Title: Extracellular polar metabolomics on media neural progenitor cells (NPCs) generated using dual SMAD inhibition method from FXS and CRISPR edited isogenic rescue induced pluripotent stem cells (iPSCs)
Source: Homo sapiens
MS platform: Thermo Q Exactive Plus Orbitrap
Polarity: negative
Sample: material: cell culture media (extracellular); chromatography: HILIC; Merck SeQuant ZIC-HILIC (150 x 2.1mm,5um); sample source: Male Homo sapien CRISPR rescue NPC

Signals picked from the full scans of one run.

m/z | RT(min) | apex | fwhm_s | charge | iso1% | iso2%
92.024 | 7.86 | 7.4e5 | 10 | - | - | -
133.051 | 7.86 | 7.3e5 | 11 | - | - | -
163.061 | 7.86 | 7.3e5 | 10 | - | - | -
134.035 | 7.86 | 7.2e5 | 11 | - | - | -
130.040 | 7.86 | 7.1e5 | 20 | - | - | -
171.067 | 7.86 | 7.0e5 | 20 | - | - | -
105.045 | 7.86 | 7.0e5 | 10 | - | - | -
186.078 | 7.86 | 6.0e5 | 11 | - | - | -
159.067 | 7.86 | 5.5e5 | 10 | - | - | -
175.062 | 7.86 | 5.4e5 | 11 | - | - | -
150.066 | 7.86 | 4.8e5 | 23 | - | - | -
172.062 | 7.86 | 4.7e5 | 10 | - | - | -
211.076 | 7.86 | 4.6e5 | 13 | - | - | -
162.066 | 7.86 | 4.4e5 | 10 | - | - | -
93.008 | 7.86 | 4.2e5 | 21 | - | - | -
198.078 | 7.86 | 4.1e5 | 11 | - | - | -
187.062 | 7.86 | 3.6e5 | 11 | - | - | -
95.024 | 7.86 | 3.6e5 | 10 | - | - | -
146.071 | 7.86 | 3.3e5 | 20 | - | - | -
177.077 | 7.86 | 3.2e5 | 11 | - | - | -
184.062 | 7.86 | 3.0e5 | 18 | - | - | -
190.072 | 7.86 | 2.8e5 | 18 | - | - | -
108.055 | 7.86 | 2.7e5 | 17 | - | - | -
134.071 | 7.86 | 2.4e5 | 7 | - | - | -
158.046 | 7.86 | 2.4e5 | 10 | - | - | -
152.045 | 7.86 | 2.3e5 | 9 | - | - | -
213.089 | 7.86 | 2.2e5 | 18 | - | - | -
94.003 | 7.86 | 2.2e5 | 6 | - | - | -
183.067 | 7.86 | 2.1e5 | 11 | - | - | -
119.024 | 7.86 | 2.1e5 | 16 | - | - | -
138.066 | 7.86 | 2.0e5 | 10 | - | - | -
200.093 | 7.86 | 1.9e5 | 10 | - | - | -
150.030 | 7.86 | 1.8e5 | 10 | - | - | -
96.055 | 7.86 | 1.8e5 | 10 | - | - | -
123.019 | 7.86 | 1.7e5 | 7 | - | - | -
178.061 | 7.86 | 1.6e5 | 17 | - | - | -
120.019 | 7.86 | 1.6e5 | 13 | - | - | -
191.093 | 7.86 | 1.6e5 | 9 | - | - | -
164.082 | 7.86 | 1.6e5 | 9 | - | - | -
176.057 | 7.86 | 1.5e5 | 9 | - | - | -
196.062 | 7.86 | 1.4e5 | 21 | - | - | -
148.062 | 7.86 | 1.4e5 | 10 | - | - | -
200.057 | 7.86 | 1.4e5 | 9 | - | - | -
199.061 | 7.86 | 1.4e5 | 10 | - | - | -
138.019 | 7.86 | 1.3e5 | 31 | - | - | -
224.093 | 7.86 | 1.2e5 | 18 | - | - | -
176.082 | 7.86 | 1.2e5 | 9 | - | - | -
185.046 | 7.86 | 1.2e5 | 13 | - | - | -
366.049 | 7.86 | 8.7e4 | 9 | - | - | -
150.055 | 7.86 | 8.5e4 | 6 | - | - | -
188.093 | 7.86 | 8.2e4 | 7 | - | - | -
292.017 | 7.86 | 6.6e4 | 7 | - | - | -
295.014 | 7.86 | 6.3e4 | 17 | - | - | -
220.083 | 7.86 | 6.2e4 | 4 | - | - | -
331.114 | 7.89 | 5.3e5 | 7 | 1 | 12 | -
176.043 | 7.89 | 3.9e5 | 13 | - | - | -
280.104 | 7.89 | 2.7e5 | 16 | - | - | -
74.992 | 7.89 | 2.5e5 | 35 | - | - | -
166.050 | 7.89 | 1.2e5 | 41 | - | - | -
262.093 | 7.89 | 1.1e5 | 18 | - | - | -
138.055 | 7.89 | 1.0e5 | 18 | - | - | -
295.103 | 7.89 | 8.7e4 | 9 | - | - | -
185.111 | 7.89 | 8.2e4 | 9 | - | - | -
226.083 | 7.89 | 7.2e4 | 16 | - | - | -
228.990 | 7.89 | 6.6e4 | 4 | - | - | -
252.030 | 7.89 | 6.6e4 | 9 | - | - | -
258.047 | 7.89 | 6.0e4 | 6 | - | - | -
273.038 | 7.89 | 6.0e4 | 6 | - | - | -
340.070 | 7.89 | 5.8e4 | 10 | - | - | -
155.058 | 7.91 | 4.7e5 | 16 | - | - | -
226.072 | 7.91 | 1.3e5 | 20 | - | - | -
376.082 | 7.91 | 1.2e5 | 16 | - | - | -
170.081 | 7.91 | 1.0e5 | 7 | - | - | -
328.028 | 7.91 | 7.6e4 | 10 | - | - | -
316.115 | 7.91 | 1.0e5 | 17 | - | - | -
196.072 | 7.93 | 5.4e5 | 14 | - | - | -
110.071 | 7.93 | 4.9e5 | 16 | - | - | -
160.060 | 7.93 | 4.8e5 | 17 | - | - | -
199.170 | 7.93 | 1.6e5 | 30 | - | - | -
394.092 | 7.93 | 1.3e5 | 12 | 1 | 32 | -
412.103 | 7.93 | 1.1e5 | 16 | - | - | -
143.070 | 7.93 | 9.7e4 | 21 | - | - | -
365.052 | 7.94 | 9.7e4 | 14 | - | - | -
137.034 | 7.96 | 6.2e5 | 23 | - | - | -
244.083 | 7.96 | 1.5e5 | 14 | - | - | -
113.034 | 7.96 | 1.3e5 | 7 | - | - | -
236.052 | 7.96 | 1.2e5 | 13 | - | - | -
180.041 | 7.96 | 1.2e5 | 9 | - | - | -
154.000 | 7.96 | 8.2e4 | 9 | - | - | -
117.054 | 7.96 | 7.7e4 | 7 | - | - | -
231.099 | 7.96 | 7.6e4 | 6 | - | - | -
234.099 | 7.96 | 5.8e4 | 7 | - | - | -
280.095 | 7.96 | 6.0e4 | 17 | - | - | -
129.018 | 7.98 | 5.8e5 | 43 | - | - | -
154.946 | 7.98 | 4.7e5 | 24 | - | - | -
169.097 | 7.98 | 4.1e5 | 16 | - | - | -
135.029 | 7.98 | 2.8e5 | 31 | - | - | -
154.055 | 7.98 | 2.7e5 | 9 | - | - | -
141.003 | 7.98 | 1.7e5 | 14 | - | - | -
153.030 | 7.98 | 1.5e5 | 11 | - | - | -
154.050 | 7.98 | 1.2e5 | 9 | - | - | -
463.094 | 7.98 | 1.2e5 | 14 | - | - | -
179.001 | 7.98 | 1.1e5 | 10 | - | - | -
174.954 | 7.98 | 1.1e5 | 10 | - | - | -
182.056 | 7.98 | 1.1e5 | 9 | - | - | -
298.106 | 7.98 | 6.8e4 | 9 | - | - | -
473.240 | 7.98 | 6.6e4 | 14 | - | - | -
349.094 | 7.98 | 6.0e4 | 10 | - | - | -
281.107 | 7.98 | 5.8e4 | 14 | - | - | -
232.028 | 7.99 | 7.9e4 | 21 | - | - | -
283.030 | 8.00 | 6.0e5 | 17 | 1 | 10 | 4
81.044 | 8.00 | 5.8e5 | 30 | - | - | -
118.979 | 8.00 | 5.4e5 | 26 | - | - | -
148.990 | 8.00 | 4.5e5 | 23 | - | - | -
108.019 | 8.00 | 4.1e5 | 11 | - | - | -
297.153 | 8.00 | 3.6e5 | 17 | - | - | -
173.046 | 8.00 | 3.5e5 | 20 | - | - | -
293.176 | 8.00 | 2.9e5 | 21 | - | - | -
238.095 | 8.00 | 2.5e5 | 17 | - | - | -
164.082 | 8.00 | 2.0e5 | 9 | - | - | -
417.188 | 8.00 | 1.9e5 | 16 | - | - | -
282.034 | 8.00 | 1.8e5 | 12 | - | - | -
191.057 | 8.00 | 1.7e5 | 7 | - | - | -
166.017 | 8.00 | 1.7e5 | 23 | - | - | -
152.045 | 8.00 | 1.7e5 | 6 | - | - | -
135.011 | 8.00 | 1.6e5 | 24 | - | - | -
269.088 | 8.00 | 1.5e5 | 14 | - | - | -
148.062 | 8.00 | 1.4e5 | 7 | - | - | -
183.067 | 8.00 | 1.4e5 | 6 | - | - | -
153.016 | 8.00 | 1.3e5 | 10 | - | - | -
360.122 | 8.00 | 1.3e5 | 9 | - | - | -
268.104 | 8.00 | 1.3e5 | 7 | - | - | -
161.082 | 8.00 | 1.2e5 | 7 | - | - | -
111.055 | 8.00 | 1.2e5 | 10 | - | - | -
307.084 | 8.00 | 1.1e5 | 14 | - | - | -
141.066 | 8.00 | 1.0e5 | 11 | - | - | -
113.019 | 8.00 | 1.0e5 | 7 | - | - | -
227.992 | 8.00 | 1.0e5 | 13 | - | - | -
170.081 | 8.00 | 1.0e5 | 7 | - | - | -
155.045 | 8.00 | 9.6e4 | 6 | - | - | -
226.109 | 8.00 | 8.8e4 | 4 | - | - | -
238.083 | 8.00 | 7.7e4 | 17 | - | - | -
262.083 | 8.00 | 7.5e4 | 16 | - | - | -
259.094 | 8.00 | 6.9e4 | 4 | - | - | -
273.038 | 8.00 | 6.4e4 | 10 | - | - | -
253.120 | 8.00 | 6.3e4 | 4 | - | - | -
258.099 | 8.00 | 6.2e4 | 10 | - | - | -
278.116 | 8.00 | 6.0e4 | 9 | - | - | -
383.065 | 8.01 | 7.0e5 | 12 | 1 | 18 | 2
514.284 | 8.01 | 1.2e5 | 25 | 1 | 23 | -
90.026 | 8.03 | 5.2e5 | 33 | - | - | -
99.007 | 8.03 | 5.1e5 | 38 | - | - | -
99.044 | 8.03 | 4.2e5 | 34 | - | - | -
120.995 | 8.03 | 2.3e5 | 23 | - | - | -
417.155 | 8.03 | 2.0e5 | 15 | - | - | -
298.990 | 8.03 | 1.7e5 | 9 | - | - | -
349.162 | 8.03 | 1.5e5 | 10 | 1 | 12 | -
180.033 | 8.03 | 1.4e5 | 6 | - | - | -
176.082 | 8.03 | 1.0e5 | 7 | - | - | -
280.979 | 8.03 | 9.1e4 | 14 | - | - | -
340.203 | 8.03 | 8.7e4 | 20 | - | - | -
160.990 | 8.03 | 8.2e4 | 9 | - | - | -
372.151 | 8.03 | 6.3e4 | 9 | - | - | -
221.060 | 8.03 | 6.0e4 | 4 | - | - | -
445.083 | 8.05 | 7.4e5 | 13 | - | - | -
325.184 | 8.05 | 7.4e5 | 21 | 1 | 20 | 5
359.120 | 8.05 | 7.3e5 | 14 | - | - | -
80.964 | 8.05 | 6.9e5 | 51 | - | - | -
141.018 | 8.05 | 5.1e5 | 6 | - | - | -
546.173 | 8.05 | 5.0e5 | 12 | - | - | -
490.978 | 8.05 | 2.3e5 | 11 | 1 | 20 | 20
116.927 | 8.05 | 2.1e5 | 16 | - | - | -
444.086 | 8.05 | 2.0e5 | 10 | - | - | -
94.971 | 8.05 | 1.8e5 | 6 | - | - | -
238.127 | 8.05 | 1.8e5 | 21 | - | - | -
242.052 | 8.05 | 1.6e5 | 21 | - | - | -
220.101 | 8.05 | 1.6e5 | 9 | - | - | -
239.087 | 8.05 | 1.5e5 | 16 | - | - | -
81.033 | 8.05 | 1.5e5 | 28 | - | - | -
136.039 | 8.05 | 1.3e5 | 14 | - | - | -
139.039 | 8.05 | 1.2e5 | 10 | - | - | -
137.023 | 8.05 | 1.2e5 | 10 | - | - | -
227.052 | 8.05 | 1.1e5 | 13 | - | - | -
227.064 | 8.05 | 8.2e4 | 3 | - | - | -
438.985 | 8.05 | 7.9e4 | 27 | 1 | 23 | -
298.156 | 8.05 | 7.3e4 | 18 | - | - | -
390.144 | 8.05 | 6.3e4 | 7 | - | - | -
260.078 | 8.05 | 6.0e4 | 4 | - | - | -
322.113 | 8.06 | 2.6e5 | 9 | 1 | 10 | -
523.060 | 8.06 | 6.4e4 | 13 | - | - | -
149.044 | 8.08 | 6.6e5 | 17 | - | - | -
115.039 | 8.08 | 5.0e5 | 33 | - | - | -
159.029 | 8.08 | 4.4e5 | 44 | - | - | -
339.200 | 8.08 | 3.4e5 | 17 | - | - | -
195.050 | 8.08 | 3.2e5 | 60 | - | - | -
265.148 | 8.08 | 2.5e5 | 23 | - | - | -
95.975 | 8.08 | 2.1e5 | 10 | - | - | -
139.006 | 8.08 | 1.8e5 | 17 | - | - | -
221.066 | 8.08 | 8.8e4 | 4 | - | - | -
463.069 | 8.08 | 8.1e4 | 6 | - | - | -
